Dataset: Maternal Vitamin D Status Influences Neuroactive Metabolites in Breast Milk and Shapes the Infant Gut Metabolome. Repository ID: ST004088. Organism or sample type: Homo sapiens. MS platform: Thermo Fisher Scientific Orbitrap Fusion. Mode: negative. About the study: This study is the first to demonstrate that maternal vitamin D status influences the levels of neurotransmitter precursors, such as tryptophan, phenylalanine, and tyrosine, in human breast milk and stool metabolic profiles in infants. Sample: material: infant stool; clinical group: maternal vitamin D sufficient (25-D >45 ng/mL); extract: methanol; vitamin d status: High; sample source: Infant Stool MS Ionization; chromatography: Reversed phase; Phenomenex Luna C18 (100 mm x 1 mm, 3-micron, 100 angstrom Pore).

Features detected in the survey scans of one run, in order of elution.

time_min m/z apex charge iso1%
0.05 336.8585 1.7e6 1 5
0.05 482.7891 4.9e5 1 12
0.05 308.8637 1.8e5 1 3
0.05 554.7186 1.8e5 1 15
0.05 334.8632 2.1e5 - -
0.11 146.9386 4.9e5 - -
0.14 146.9386 4.9e5 - -
0.26 146.9386 4.7e5 - -
0.42 116.9285 2.2e5 - -
0.47 146.9386 3.5e5 - -
0.52 146.9386 3.5e5 - -
0.52 116.9285 2.6e5 - -
0.58 158.0823 1.5e5 - -
0.61 116.9285 2.9e5 - -
0.61 158.0823 1.5e5 - -
0.68 116.9285 3.6e5 - -
0.74 146.9386 2.9e5 - -
0.76 145.9308 1.4e5 - -
0.77 146.9386 2.7e5 - -
0.77 158.0823 1.5e5 - -
0.80 146.9386 2.4e5 - -
0.87 116.9285 4.6e5 - -
0.88 158.0823 1.5e5 - -
0.92 145.9308 1.7e5 - -
1.02 158.0823 1.4e5 - -
1.08 116.9285 5.8e5 - -
1.12 116.9285 6.0e5 - -
1.15 146.9386 1.6e5 - -
1.24 116.9285 6.4e5 - -
1.30 116.9285 6.7e5 - -
1.39 116.9285 6.9e5 - -
1.40 116.9285 6.9e5 - -
1.42 116.9285 7.2e5 - -
1.42 145.9308 2.0e5 - -
1.43 352.8532 3.2e5 1 5
1.44 207.9312 2.1e5 - -
1.46 235.9261 1.3e6 - -
1.48 158.0823 1.4e5 - -
1.49 116.9284 7.0e5 - -
1.51 116.9285 6.7e5 - -
1.56 116.9285 6.1e5 - -
1.61 275.9060 2.8e5 - -
1.61 304.9087 1.6e5 1 16
1.63 386.9390 2.4e5 1 41
1.64 272.9591 1.2e6 1 23
1.64 288.9365 2.9e5 1 12
1.66 158.9786 1.6e6 1 3
1.66 130.9836 2.6e5 1 2
1.67 174.9561 4.3e5 1 3
1.68 159.9794 2.0e5 1 15
1.70 154.0622 2.9e5 - -
1.70 340.9459 1.8e5 1 25
1.71 408.9335 1.6e5 1 30
1.73 112.9855 6.4e5 - -
1.74 226.9660 6.6e5 1 3
1.74 294.9532 4.5e5 - -
1.78 362.9406 5.1e5 1 13
1.79 430.9281 1.5e5 1 16
1.80 378.9147 1.6e5 1 16
1.81 112.9856 1.5e6 - -
1.86 384.9350 5.4e5 1 7
1.86 484.8707 1.5e5 - -
1.87 248.9605 1.3e6 1 4
1.87 316.9476 1.0e6 1 6
1.87 400.9090 3.7e5 1 7
1.88 452.9227 3.5e5 1 9
1.88 264.9345 2.6e5 1 5
1.88 536.8843 2.2e5 1 9
1.89 112.9856 1.7e6 1 2
1.89 154.0622 6.5e5 - -
1.89 332.9216 4.3e5 - -
1.89 180.9731 3.6e5 1 3
1.89 468.8966 3.5e5 1 9
1.90 520.9103 1.6e5 - -
1.94 154.0622 6.7e5 1 7
1.94 222.0496 4.9e5 1 7
1.94 175.0724 1.7e5 - -
1.94 290.0370 1.6e5 1 10
1.99 243.0598 1.9e5 1 10
2.02 146.0458 1.1e6 - -
2.02 200.9654 1.8e5 - -
2.02 168.0278 1.7e5 - -
2.02 168.9894 4.2e5 - -
2.02 227.0649 3.5e5 1 7
2.04 175.0724 4.0e5 - -
2.04 236.0152 3.1e5 1 7
2.04 186.0384 1.5e5 1 5
2.05 159.0775 8.6e5 1 7
2.05 128.0353 3.6e5 - -
2.06 214.0333 3.7e5 1 6
2.06 118.0509 1.7e5 - -
2.07 168.0278 2.9e5 1 6
2.07 155.0462 2.2e5 - -
2.07 145.0621 1.6e5 - -
2.08 337.0627 3.2e5 1 11
2.08 132.0302 3.0e5 - -
2.10 124.0073 4.4e5 - -
2.10 155.0462 2.6e5 1 6
2.10 331.0547 1.9e5 1 10
2.11 315.0809 1.5e6 1 12
2.12 116.9285 3.5e5 - -
2.14 174.0884 2.2e5 1 7
2.14 131.0825 1.5e5 - -
2.16 132.0302 6.4e5 - -
2.17 146.0459 1.7e7 1 5
2.17 128.0353 1.5e6 1 6
2.17 124.0073 6.9e5 - -
2.17 346.0101 2.1e5 - -
2.17 293.0991 1.6e5 1 11
2.18 128.0353 1.6e6 - -
2.21 147.0487 9.5e5 - -
2.21 132.0302 6.7e5 - -
2.21 102.0560 4.1e5 1 6
2.21 298.1142 1.6e5 1 11
2.24 326.1090 6.8e5 - -
2.25 196.0728 3.1e5 1 7
2.26 161.0455 1.8e5 - -
2.27 179.0561 1.4e6 - -
2.28 124.0073 5.4e5 - -
2.29 132.0302 6.4e5 - -
2.29 116.9285 3.9e5 - -
2.29 195.0510 1.8e5 - -
2.30 225.0616 1.3e6 1 7
2.30 223.0460 2.0e5 - -
2.33 132.0302 5.2e5 - -
2.33 195.0510 2.0e5 - -
2.36 193.0354 1.5e5 1 8
2.37 367.1355 1.5e6 1 15
2.38 310.0779 2.3e5 - -
2.40 116.9285 4.8e5 - -
2.40 529.1889 2.7e5 1 18
2.41 119.0349 3.6e5 1 5
2.41 195.0510 2.3e5 - -
2.42 266.0883 1.7e6 1 10
2.42 128.0353 5.2e5 - -
2.42 116.9285 4.8e5 - -
2.42 220.0827 5.7e5 1 8
2.44 165.0768 2.0e5 - -
2.46 428.1408 4.6e5 - -
2.47 168.9894 3.8e5 - -
2.49 634.2197 9.0e5 1 25
2.50 165.0768 3.3e5 1 6
2.50 211.0823 1.4e5 1 7
2.51 308.0986 2.1e5 - -
2.52 146.0459 2.0e6 1 6
2.53 371.1192 3.2e5 1 13
2.53 563.1825 1.6e5 1 22
2.54 533.1726 7.5e6 1 22
2.54 487.1669 7.6e5 1 19
2.54 209.0667 3.9e5 1 8
2.54 163.0612 1.9e5 1 8
2.54 346.1616 1.9e5 - -
2.54 325.1138 1.8e5 1 12
2.56 605.1024 2.0e5 1 28
2.57 187.1088 1.7e5 1 8
2.57 478.1800 1.5e5 1 20
2.60 146.0459 1.9e6 - -
2.60 195.0510 1.6e5 - -
2.62 168.9894 4.1e5 - -
2.66 165.0405 2.6e5 1 6
2.66 149.0455 1.4e5 1 7
2.67 119.0349 1.5e5 - -
2.68 310.1143 3.4e5 - -
2.69 116.9285 9.9e5 - -
2.70 193.0354 7.7e5 1 7
2.72 146.0459 1.2e6 - -
2.76 116.9285 1.0e6 - -
2.80 234.0620 2.5e5 1 9
2.81 116.9285 9.7e5 - -
2.81 146.0459 9.4e5 - -
2.83 111.0199 2.0e5 - -
2.83 177.0405 1.8e5 - -
2.86 275.0886 2.3e5 1 11
2.88 168.9894 4.3e5 - -
2.89 116.9285 9.1e5 - -
2.90 177.0405 2.7e5 1 7
2.92 116.9285 8.6e5 - -
2.93 133.0142 1.7e5 - -
3.00 308.0986 4.0e6 1 12
3.00 133.0142 4.6e5 - -
3.07 235.9261 3.5e5 1 5
3.10 133.0142 7.4e5 1 5
3.18 133.0142 6.2e5 - -
3.19 259.0130 6.1e5 1 7
3.21 195.8111 7.3e5 1 2
3.21 197.8081 9.0e5 1 2
3.23 523.1437 2.1e5 - -
3.30 116.9285 6.5e5 - -
3.34 133.0142 5.6e5 - -
3.35 116.9285 6.4e5 - -
3.39 116.9285 6.4e5 - -
3.39 235.9261 3.8e5 1 4
3.43 170.9969 4.1e5 1 3
3.55 577.1617 2.8e5 1 23
3.56 533.1724 3.6e6 1 22
3.56 605.1023 1.6e5 - -
3.57 111.0199 5.2e5 - -
3.59 487.1668 4.9e5 1 19
3.60 111.0199 5.6e5 1 5
3.61 187.0724 4.9e5 - -
